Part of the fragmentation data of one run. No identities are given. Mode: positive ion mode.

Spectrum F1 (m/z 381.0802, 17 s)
M/Z,I %
94.9317,25
95.0635,20
143.0163,16
149.0726,13
170.0549,12
200.0899,13
219.0262,15
225.0453,16
289.1343,13
301.1477,13
325.1504,13
364.1499,13
379.1730,20
381.0811,100

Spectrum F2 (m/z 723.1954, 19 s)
M/Z,I %
381.0800,100
382.0822,19
383.0795,11
622.0315,3

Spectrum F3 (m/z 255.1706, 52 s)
M/Z,I %
109.0765,100
114.0559,60
121.0759,68
123.0920,52
126.0538,76
135.0912,99
147.0937,55
149.1070,52
163.0882,54
165.1033,72
165.1372,63
199.1078,51
237.1228,62
255.1674,66

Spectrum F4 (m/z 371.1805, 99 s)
M/Z,I %
126.0562,5
175.0866,5
189.1015,6
191.1185,5
193.0961,5
207.1099,5
210.1189,5
227.1389,7
228.0852,4
258.1327,7
285.1468,5
337.1445,4
369.1616,5
371.1801,100

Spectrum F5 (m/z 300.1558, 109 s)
M/Z,I %
98.0617,21
110.0583,22
148.0968,37
149.1093,21
151.0868,27
177.1010,100
193.0964,47
194.0961,22
202.0827,26
205.0959,27
219.1150,38
238.1070,23
239.1020,25
298.1474,22

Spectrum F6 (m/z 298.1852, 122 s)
M/Z,I %
135.0545,9
135.0917,6
149.1068,100
150.1090,12
174.1116,6
177.1024,7
195.1125,9
203.1159,6
208.1553,17
209.1641,7
218.1336,7
221.1249,8
239.1387,19
281.1504,16

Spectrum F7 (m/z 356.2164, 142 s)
M/Z,I %
86.0594,67
163.0848,57
164.0966,39
175.0860,46
177.1019,100
177.1398,36
193.1343,51
209.0909,37
210.1019,38
219.1111,60
230.0990,48
247.1088,40
301.1366,87
354.1756,38

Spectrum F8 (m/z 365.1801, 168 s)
M/Z,I %
147.0567,60
163.0917,54
164.0724,64
189.0568,52
219.1194,74
231.1127,60
238.1245,97
261.1262,52
273.1258,77
277.1120,51
287.1393,56
302.1498,100
347.1553,70
363.1085,50

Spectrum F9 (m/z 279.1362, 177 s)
M/Z,I %
121.0741,22
135.0906,22
149.1045,25
150.1003,100
151.1064,38
161.0689,25
175.0936,32
187.0880,35
188.1140,23
189.1026,23
190.1383,24
213.1034,23
221.1323,20
279.1332,22

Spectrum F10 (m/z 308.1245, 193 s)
M/Z,I %
96.0420,24
114.0570,26
134.0595,41
142.0513,28
145.0773,20
148.0761,31
162.0572,21
175.0866,30
193.0959,21
217.0960,25
221.0903,27
245.0915,100
246.0977,24
292.1322,25

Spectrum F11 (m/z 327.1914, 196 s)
M/Z,I %
135.0930,16
148.0725,8
161.0696,8
165.1030,6
175.0856,7
187.0855,7
217.0945,7
227.1376,31
249.1239,6
265.1474,6
308.1250,7
309.1703,6
325.1724,9
327.1908,100

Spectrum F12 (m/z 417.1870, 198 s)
M/Z,I %
127.0391,25
146.0945,18
148.1112,100
149.1187,18
150.0899,28
175.1223,15
176.1061,24
179.1197,16
192.0682,28
255.1450,17
315.1328,18
345.1487,15
363.1517,15
415.1952,20

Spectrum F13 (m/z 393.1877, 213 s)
M/Z,I %
146.0579,47
148.0760,54
163.0453,38
163.1265,40
191.0816,96
288.1352,81
289.1217,100
316.1284,45
331.1409,52
359.1314,53
374.1664,45
376.1581,38
391.1848,44
393.1841,64

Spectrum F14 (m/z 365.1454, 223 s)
M/Z,I %
114.1019,49
134.0574,25
146.0608,53
163.0889,23
175.0847,23
177.1042,23
179.0765,59
191.0804,100
201.1010,29
217.0948,23
251.1391,24
265.1188,27
347.1562,27
363.1538,57

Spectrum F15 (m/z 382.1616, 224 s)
M/Z,I %
148.0738,73
173.1051,75
175.0854,63
195.0767,87
201.1053,64
219.1120,64
237.1237,86
253.1163,98
279.1316,73
363.1573,74
364.1508,73
366.1526,70
380.1706,98
382.1618,100

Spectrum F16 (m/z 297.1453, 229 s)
M/Z,I %
145.0757,71
159.0912,55
170.0812,53
175.1236,61
177.1007,51
177.1395,98
191.0850,53
193.0982,50
203.1163,62
215.1188,49
219.1502,55
237.1596,73
279.1328,100
295.1649,52

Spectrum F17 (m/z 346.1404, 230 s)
M/Z,I %
111.0435,100
146.0706,86
146.0911,35
147.0914,43
174.0627,42
176.0769,37
178.1011,46
190.0972,37
201.0988,35
209.0942,58
215.1375,70
327.1408,39
328.1314,44
346.1390,52

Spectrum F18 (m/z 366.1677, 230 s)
M/Z,I %
114.0521,74
127.0363,50
134.0951,52
142.0506,88
148.0730,53
163.1222,65
235.1446,83
253.1548,100
288.1335,53
305.1579,62
348.1551,57
364.1494,56
364.1866,66
366.1718,52

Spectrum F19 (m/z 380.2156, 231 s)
M/Z,I %
127.0379,24
160.0783,32
189.1034,26
192.0636,29
203.1149,24
205.0946,56
219.1127,25
234.1060,23
320.1278,28
321.1072,100
362.1701,26
363.1470,42
365.1751,25
378.2002,35

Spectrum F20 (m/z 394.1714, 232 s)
M/Z,I %
148.0744,71
163.1220,50
175.0866,67
191.0817,100
217.0914,50
219.1104,67
238.0731,46
262.1228,46
264.1054,48
275.1359,53
289.1166,79
359.1354,70
392.1895,59
392.1996,74

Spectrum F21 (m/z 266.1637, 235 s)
M/Z,I %
84.0810,3
105.0330,2
112.1121,16
123.0445,100
124.0471,7
129.1384,4
133.0756,4
137.0595,5
165.0546,9
175.0861,3
222.1126,26
223.1155,4

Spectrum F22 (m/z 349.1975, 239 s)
M/Z,I %
124.0855,31
147.0901,18
149.1068,17
161.1075,51
189.1044,18
202.0974,21
203.1178,24
220.1076,32
221.1274,57
222.1317,19
244.1438,33
287.1504,23
290.1498,100
291.1539,31

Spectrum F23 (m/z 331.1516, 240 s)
M/Z,I %
127.0359,32
151.0882,32
161.1043,37
175.0881,37
179.0820,70
180.0806,31
200.0890,31
225.0859,100
226.0872,40
227.1194,37
231.1129,41
247.1136,36
249.1222,39
329.1622,31

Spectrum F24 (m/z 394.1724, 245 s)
M/Z,I %
132.0787,46
148.0798,36
162.0952,48
177.1060,33
188.0713,36
190.0878,34
205.0970,38
206.0832,36
249.1234,57
292.1657,39
333.1480,38
335.1260,96
392.1859,100
394.1764,70

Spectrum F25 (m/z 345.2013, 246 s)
M/Z,I %
177.1379,42
183.0964,35
187.1283,27
188.0968,29
193.0923,29
211.0821,30
219.1482,54
231.1505,40
243.1100,28
249.1552,38
273.1583,31
327.1899,40
343.1687,29
345.1990,100

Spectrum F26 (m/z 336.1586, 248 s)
M/Z,I %
124.0741,17
160.0757,31
161.0732,17
188.0721,20
203.0807,29
203.1177,20
207.0739,29
217.0591,20
230.1304,26
231.1124,31
235.0712,50
276.1350,43
277.1183,100
319.1450,17

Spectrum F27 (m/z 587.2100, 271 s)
M/Z,I %
147.0434,100
148.0469,13
160.1004,9
162.0789,7
211.0709,12
259.0965,8
260.0736,11
271.0592,10
278.0877,13
279.0961,6
293.1030,35
294.1208,10
425.1830,7
585.2562,9

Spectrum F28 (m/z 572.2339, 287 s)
M/Z,I %
111.0441,22
147.0448,100
173.0680,23
201.1192,16
244.1181,20
258.0792,20
262.1282,17
271.0611,23
284.1276,17
289.1215,16
293.1020,31
293.1403,19
570.2488,32
572.2331,19

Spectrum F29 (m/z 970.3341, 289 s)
M/Z,I %
147.0443,19
148.0476,3
228.1019,6
293.1018,23
294.1056,4
336.1237,16
354.1338,100
355.1375,23
498.1765,5
516.1856,30
517.1890,9
808.2790,8
809.2822,4
970.3359,15

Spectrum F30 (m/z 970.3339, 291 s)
M/Z,I %
147.0435,21
228.1009,6
293.1015,23
294.1060,5
336.1224,20
337.1229,4
354.1335,100
355.1367,23
498.1739,13
499.1815,4
516.1859,23
517.1895,6
808.2817,6
970.3336,23

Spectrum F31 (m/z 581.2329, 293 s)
M/Z,I %
111.0429,7
119.0464,7
147.0433,100
148.0474,10
217.0973,7
245.0914,7
271.0595,16
272.0650,7
289.1402,14
290.1399,7
293.1013,14
417.1553,8
579.2047,8
579.2727,7

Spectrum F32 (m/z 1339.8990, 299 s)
M/Z,I %
147.0443,10
271.0601,100
272.0625,15
293.1034,19
433.1142,27
434.1148,10
435.1136,4
725.2050,38
726.2108,17
727.2117,4
887.2615,47
888.2638,25
889.2595,10
890.2711,4

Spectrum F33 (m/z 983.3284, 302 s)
M/Z,I %
147.0448,62
148.0432,10
169.0567,10
199.0863,100
200.0905,16
271.0581,25
293.1005,44
349.1184,26
367.1276,37
433.1110,11
511.1707,13
529.1803,10
609.2282,7
983.3428,10

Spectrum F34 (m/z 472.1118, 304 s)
M/Z,I %
121.0341,27
127.0393,39
147.0424,100
166.9996,63
253.0332,24
254.0482,27
258.1426,23
263.1378,35
271.0639,45
281.0448,24
327.0196,52
345.0265,78
363.0358,64
456.2480,27

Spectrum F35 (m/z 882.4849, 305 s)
M/Z,I %
147.0462,3
240.1107,2
271.0598,68
272.0633,5
293.1014,3
433.1119,7
725.2089,15
726.2016,2
764.3290,2
866.4806,3
879.3909,2
880.3704,2
880.4659,4
882.4835,100

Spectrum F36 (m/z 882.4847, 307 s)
M/Z,I %
111.0504,3
147.0441,12
227.1529,2
271.0602,100
293.1054,4
409.1449,3
433.1128,12
531.2169,3
725.2037,17
787.2840,3
866.5036,3
880.3700,3
880.4577,3
882.4828,38

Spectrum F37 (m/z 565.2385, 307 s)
M/Z,I %
109.0272,14
147.0429,100
203.0980,14
227.1507,14
250.0932,13
251.1212,12
254.1195,12
273.1410,13
293.1035,28
379.1497,16
490.2009,17
518.1790,12
562.2498,12
563.2456,21

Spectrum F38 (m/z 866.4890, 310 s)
M/Z,I %
233.0977,2
259.1541,2
271.0595,5
272.0673,2
287.0562,3
294.0989,2
296.1572,2
362.1769,2
433.1174,2
560.2979,2
832.3625,2
864.4635,2
864.7763,2
866.4870,100

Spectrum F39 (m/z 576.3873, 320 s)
M/Z,I %
134.0946,17
147.0439,38
218.1047,18
248.1086,15
265.1268,28
266.1299,26
271.0601,19
295.1334,15
342.1568,16
383.1416,17
433.1118,20
457.2217,19
574.3743,28
576.3859,100

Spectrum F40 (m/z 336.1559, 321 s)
M/Z,I %
104.0729,11
110.9771,15
116.0548,11
131.0527,11
146.0601,30
148.0748,77
164.0733,20
190.0730,18
201.1181,17
217.1350,10
245.1269,20
291.1344,100
292.1411,23
304.1429,14

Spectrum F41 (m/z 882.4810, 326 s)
M/Z,I %
110.0709,8
147.0473,14
159.0921,12
271.0590,94
293.1035,11
377.1561,11
433.1187,22
563.2184,8
725.2089,11
839.7586,9
878.4539,57
879.4522,34
880.4709,36
882.4847,100

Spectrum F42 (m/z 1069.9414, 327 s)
M/Z,I %
83.0575,23
110.0718,53
120.0775,22
147.0429,23
262.1300,19
324.1295,24
349.1637,27
377.1543,60
448.1916,32
563.2221,50
725.2037,18
1051.4365,19
1065.7072,30
1069.9456,100

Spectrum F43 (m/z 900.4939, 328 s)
M/Z,I %
110.0683,10
120.0822,18
121.0269,8
130.0654,8
147.0433,9
170.0650,8
175.1154,8
180.0638,11
271.0609,11
272.0547,17
330.1075,8
367.0787,9
854.4731,9
900.4965,100

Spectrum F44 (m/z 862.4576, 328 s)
M/Z,I %
120.0801,2
130.0663,2
147.0422,2
159.0918,3
175.1103,2
177.0550,2
196.0717,2
249.0969,2
271.0583,3
435.1587,4
769.5212,2
778.2606,2
842.7168,2
862.4590,100

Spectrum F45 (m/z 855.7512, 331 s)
M/Z,I %
110.0717,38
120.0808,79
136.0746,32
147.0417,39
159.0906,74
175.1057,30
233.1275,36
293.0986,30
349.1626,22
377.1545,49
448.1896,35
563.2175,100
564.2177,32
660.2705,20

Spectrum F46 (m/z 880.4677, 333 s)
M/Z,I %
130.0616,14
131.0709,8
165.0616,8
198.0954,8
255.1208,9
271.0608,11
293.1016,7
373.0531,8
600.2084,8
755.3149,8
876.4747,19
877.4731,50
878.4721,27
880.4703,100

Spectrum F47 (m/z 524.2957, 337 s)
M/Z,I %
85.0252,4
97.0283,3
109.0280,3
111.0482,3
127.0397,3
129.0528,4
145.0492,6
147.0638,4
271.0610,3
397.4176,3
398.3405,100
399.3451,28
400.3470,3
453.7451,3

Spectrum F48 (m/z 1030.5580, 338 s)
M/Z,I %
130.0621,5
147.0471,5
249.1003,6
271.0613,10
293.1646,4
395.2998,5
397.2472,5
408.1999,5
729.2872,5
976.8771,4
988.4060,5
1012.3900,5
1028.5472,7
1030.5582,100

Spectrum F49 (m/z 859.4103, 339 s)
M/Z,I %
129.0709,23
130.0640,24
136.0756,21
147.0567,26
159.0933,23
222.1135,46
293.1908,24
514.3046,21
563.2285,33
677.3549,46
695.3615,35
696.3621,46
856.1542,24
859.4135,100

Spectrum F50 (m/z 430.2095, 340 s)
M/Z,I %
84.0766,10
100.0535,10
123.0428,9
164.1051,14
166.0902,16
174.0895,10
194.0824,11
221.1339,11
222.1097,11
244.0923,11
293.1896,17
317.1189,14
428.2289,10
428.3512,100

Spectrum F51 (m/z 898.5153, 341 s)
M/Z,I %
105.0712,3
141.0706,3
147.0407,6
181.1460,3
253.1966,4
287.0544,8
292.1410,4
293.1026,7
294.1052,5
397.3005,3
522.1740,3
866.6890,3
895.2913,3
898.5143,100

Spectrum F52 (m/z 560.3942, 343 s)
M/Z,I %
558.3788,100
560.3899,21

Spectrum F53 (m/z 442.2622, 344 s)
M/Z,I %
85.0287,2
129.0544,3
398.3423,100
399.3452,29
400.3475,4

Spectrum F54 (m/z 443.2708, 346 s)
M/Z,I %
85.0277,6
98.0967,3
129.0544,4
398.3422,100
399.3453,30
400.3487,4

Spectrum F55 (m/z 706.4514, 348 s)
M/Z,I %
704.4404,3
706.4514,100

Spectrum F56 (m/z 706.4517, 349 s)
M/Z,I %
86.0573,1
98.0980,1
122.0861,1
147.0476,1
197.0725,1
271.0611,1
274.0709,1
362.1506,1
434.1536,1
491.7084,1
545.2397,1
622.0215,3
704.4360,5
706.4513,100

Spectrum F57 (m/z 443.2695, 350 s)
M/Z,I %
85.0306,3
111.0106,2
129.0565,6
143.0566,2
147.0614,3
160.0423,2
294.8627,3
398.3413,100
399.3452,31
400.3478,3
401.3534,2
401.9714,2

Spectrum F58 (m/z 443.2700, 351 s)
M/Z,I %
85.0273,3
97.0296,3
109.0258,5
110.1032,2
113.0239,2
127.0359,3
129.0540,5
134.0733,3
246.0731,3
305.0833,3
398.3427,100
399.2924,3
399.3425,27
400.3466,6

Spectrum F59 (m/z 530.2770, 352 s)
M/Z,I %
99.0120,10
127.0389,15
129.0180,39
145.0490,10
177.0314,11
196.1147,10
213.1627,9
273.0642,13
398.3425,100
399.3432,31
399.7101,9
400.3510,15
400.6947,11
460.2168,10

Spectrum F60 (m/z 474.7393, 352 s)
M/Z,I %
98.9858,10
99.0456,3
111.0391,3
115.0353,3
121.0754,3
127.0388,9
134.9795,3
145.0479,5
176.9891,3
227.0313,6
243.0280,7
380.7000,4
398.3418,100
399.3454,28

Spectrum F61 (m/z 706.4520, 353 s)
M/Z,I %
622.0242,1
706.4518,100

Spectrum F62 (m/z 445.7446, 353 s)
M/Z,I %
85.0316,7
97.0296,9
127.0368,9
131.0868,7
183.1193,7
226.1200,7
250.1071,8
268.1368,8
310.1502,8
337.2278,8
398.3419,100
399.3463,33
400.3429,11
445.7463,23

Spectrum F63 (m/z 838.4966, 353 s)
M/Z,I %
114.0924,7
132.9946,6
145.0497,6
254.1214,7
280.0995,6
299.1975,7
317.2122,7
318.2102,7
360.1818,6
473.8406,6
634.1703,6
689.5051,9
698.7300,8
838.4948,100

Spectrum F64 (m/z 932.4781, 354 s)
M/Z,I %
85.0255,8
111.0839,5
137.1192,5
218.0459,6
258.1138,5
271.0628,10
293.0994,5
373.1222,5
637.6300,5
661.2825,5
706.4590,7
707.4582,8
786.4030,8
932.4752,100

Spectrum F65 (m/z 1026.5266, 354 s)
M/Z,I %
149.0468,3
169.0862,3
253.1935,5
306.1295,4
399.3385,4
487.1685,3
530.1884,3
674.5969,3
849.4022,4
887.2499,3
920.8533,4
1023.9028,3
1024.5197,4
1026.5254,100

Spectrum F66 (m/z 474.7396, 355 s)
M/Z,I %
95.0731,19
97.0313,28
98.9846,30
134.9901,30
147.0448,25
164.9884,23
216.0569,18
250.1075,19
278.1212,23
292.1682,22
316.1140,21
344.6918,17
398.3411,100
399.3426,34

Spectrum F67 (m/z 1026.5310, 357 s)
M/Z,I %
132.0813,12
199.1518,10
278.1258,14
603.7307,10
642.6306,11
661.3031,11
725.1920,11
888.2335,10
901.9871,10
931.7888,13
939.4886,10
1013.8722,11
1024.5145,18
1026.5271,100

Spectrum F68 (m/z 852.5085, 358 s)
M/Z,I %
84.0912,2
136.0758,1
140.0545,1
147.0438,1
159.0910,2
177.0931,1
269.8376,1
552.3113,1
563.2180,2
571.8834,1
752.5607,1
850.3840,2
850.4912,14
852.5089,100

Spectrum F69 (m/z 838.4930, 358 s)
M/Z,I %
97.0276,2
110.0594,1
111.0420,1
161.1055,2
221.0898,1
284.1085,1
338.1449,2
394.1464,2
583.1984,1
585.0822,1
628.2806,2
701.1920,1
833.5581,2
838.4927,100

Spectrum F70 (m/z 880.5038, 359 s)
M/Z,I %
183.0697,6
196.0298,4
240.1351,4
271.0650,7
288.0701,4
315.6721,5
360.1212,4
396.1105,4
468.5403,5
513.3737,13
602.3387,5
857.3594,5
878.4713,4
880.5035,100

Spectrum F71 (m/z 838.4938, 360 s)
M/Z,I %
98.9803,11
120.0818,14
127.0367,13
130.0689,21
152.0573,14
165.0947,12
268.0799,13
322.1878,12
347.0990,12
378.2052,12
415.1833,11
434.4516,12
444.1113,13
838.4936,100

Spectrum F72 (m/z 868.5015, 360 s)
M/Z,I %
120.0792,10
179.1842,6
287.0956,5
298.1527,5
320.0109,5
506.6741,5
618.2434,5
744.6232,5
831.3548,6
839.1412,7
865.5082,14
866.1807,5
866.4980,27
868.5017,100

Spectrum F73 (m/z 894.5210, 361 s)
M/Z,I %
97.0296,1
121.0994,2
215.0672,1
226.1140,1
293.0977,2
383.3412,2
605.2836,2
655.2984,1
876.7918,2
885.2195,1
888.2726,2
892.5008,3
892.6654,1
894.5187,100

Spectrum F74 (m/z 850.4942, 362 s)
M/Z,I %
110.0698,2
129.0663,2
186.0519,2
249.1098,2
331.1288,2
366.3399,2
375.2800,3
404.1648,2
413.2047,2
554.3413,2
645.2492,2
710.3568,2
844.0909,2
850.4932,100

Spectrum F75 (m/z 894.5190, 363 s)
M/Z,I %
145.0366,6
166.0850,6
177.1063,5
226.1201,6
271.7059,6
335.1535,6
543.0099,8
552.2694,6
637.8008,6
648.2781,8
808.6887,6
892.4827,6
892.7310,7
894.5176,100

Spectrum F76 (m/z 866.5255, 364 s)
M/Z,I %
85.0274,3
121.0272,3
122.0795,2
129.1047,2
159.0864,2
271.0540,4
491.7126,2
573.1394,2
663.0375,2
689.2702,2
848.5854,2
852.9118,2
864.5078,6
866.5228,100

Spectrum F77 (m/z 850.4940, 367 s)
M/Z,I %
118.0749,5
130.0622,4
185.1153,4
221.0481,4
258.1405,3
329.1671,4
340.1498,4
533.3696,4
554.1917,3
611.7794,6
689.3226,4
724.3039,4
848.4882,4
850.4941,100

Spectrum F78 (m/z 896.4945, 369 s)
M/Z,I %
120.0427,12
179.1896,14
238.9996,13
442.3116,12
444.1786,12
540.0255,11
544.7349,12
564.1403,15
579.9740,15
592.1784,17
706.2662,12
834.3965,12
894.5250,72
896.5009,100

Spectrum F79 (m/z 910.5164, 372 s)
M/Z,I %
132.0812,9
203.0541,10
245.1276,11
249.0971,13
314.1442,8
349.1988,8
557.1533,9
579.1812,10
638.1067,9
719.1486,8
759.9749,10
820.1901,9
903.3365,9
910.5145,100

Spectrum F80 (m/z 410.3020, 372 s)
M/Z,I %
137.0653,14
140.9854,18
177.0586,13
189.0744,13
216.1386,21
223.0846,13
246.1097,17
306.1137,52
307.1114,14
307.2401,13
308.1079,19
309.1227,14
352.1328,13
410.3033,100

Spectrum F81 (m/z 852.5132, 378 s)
M/Z,I %
147.0405,9
180.0957,9
214.0683,9
216.0657,13
231.1167,10
293.1376,9
364.1968,10
412.4817,10
434.1701,9
589.2693,10
626.8961,10
655.0290,9
777.1627,9
852.5095,100

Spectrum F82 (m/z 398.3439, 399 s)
M/Z,I %
100.9446,13
115.9598,12
117.9574,10
173.0576,10
176.9716,13
186.0332,10
192.0749,16
271.9456,11
273.1634,12
329.0846,11
338.9943,12
358.8741,10
375.9588,10
398.3403,100

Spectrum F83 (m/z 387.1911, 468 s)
M/Z,I %
104.0687,14
175.0157,100
176.0172,26
177.0242,11
193.0375,10
202.1146,10
227.0466,9
275.0694,17
314.8708,9
331.1320,36
332.1362,11
335.6595,10
352.1665,9
381.8099,9

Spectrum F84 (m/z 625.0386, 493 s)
M/Z,I %
291.9437,2
331.9537,2
351.9577,2
393.9710,5
413.9757,3
415.9705,4
455.9897,3
475.9933,5
477.9897,7
540.0051,13
541.0074,4
558.0168,6
622.0289,100
623.0317,33

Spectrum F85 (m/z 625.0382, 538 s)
M/Z,I %
245.9358,3
331.9522,3
351.9585,3
393.9722,6
413.9753,5
415.9676,3
455.9856,3
475.9920,3
477.9878,8
540.0063,15
541.0060,5
558.0157,5
622.0279,100
623.0316,38

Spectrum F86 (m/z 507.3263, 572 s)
M/Z,I %
111.0440,12
140.0685,7
140.9925,10
148.0894,7
155.0632,8
192.0607,8
195.9852,8
282.0175,11
344.8540,7
359.2576,9
378.2244,11
443.9688,8
449.2801,7
507.3285,100

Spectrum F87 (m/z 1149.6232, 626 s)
M/Z,I %
118.0922,10
261.0401,35
385.9161,10
459.0263,8
478.2441,13
552.4978,100
553.5042,41
554.5054,10
556.0093,8
599.1492,8
652.0402,8
698.2626,8
768.1649,10
1149.6108,13

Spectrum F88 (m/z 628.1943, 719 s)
M/Z,I %
149.0442,25
223.0654,34
225.0415,21
266.9995,27
285.0087,49
286.0062,17
287.0243,15
299.0620,29
300.0608,23
341.0168,23
355.0708,100
356.0698,36
357.0688,23
359.0260,28

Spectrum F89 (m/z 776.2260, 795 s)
M/Z,I %
207.0353,23
223.0654,39
225.0461,21
281.0524,36
299.0619,39
300.0644,18
341.0178,30
355.0702,100
356.0740,46
359.0271,43
360.0276,28
371.1004,43
429.0876,40
430.0876,29

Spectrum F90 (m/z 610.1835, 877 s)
M/Z,I %
147.0643,19
149.0449,22
239.0961,40
267.0026,20
281.0529,17
282.0583,21
285.0108,59
286.0124,21
299.0604,31
355.0679,100
356.0669,52
357.0725,43
415.0339,20
418.9961,39

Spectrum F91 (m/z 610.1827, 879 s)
M/Z,I %
147.0651,21
221.0858,38
239.0992,33
266.9994,20
281.0498,21
285.0093,31
299.0634,23
355.0710,100
356.0733,28
357.0683,17
400.9980,20
415.0403,21
419.0005,20
419.9887,27

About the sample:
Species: Solanum tuberosum
MS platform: maXis Impact
This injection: method: C18 reversed-phase, positive polarity, maXis Impact; treatment: Chips; material: potato tuber; flesh color: Red; strain: Mountain Rose
Study: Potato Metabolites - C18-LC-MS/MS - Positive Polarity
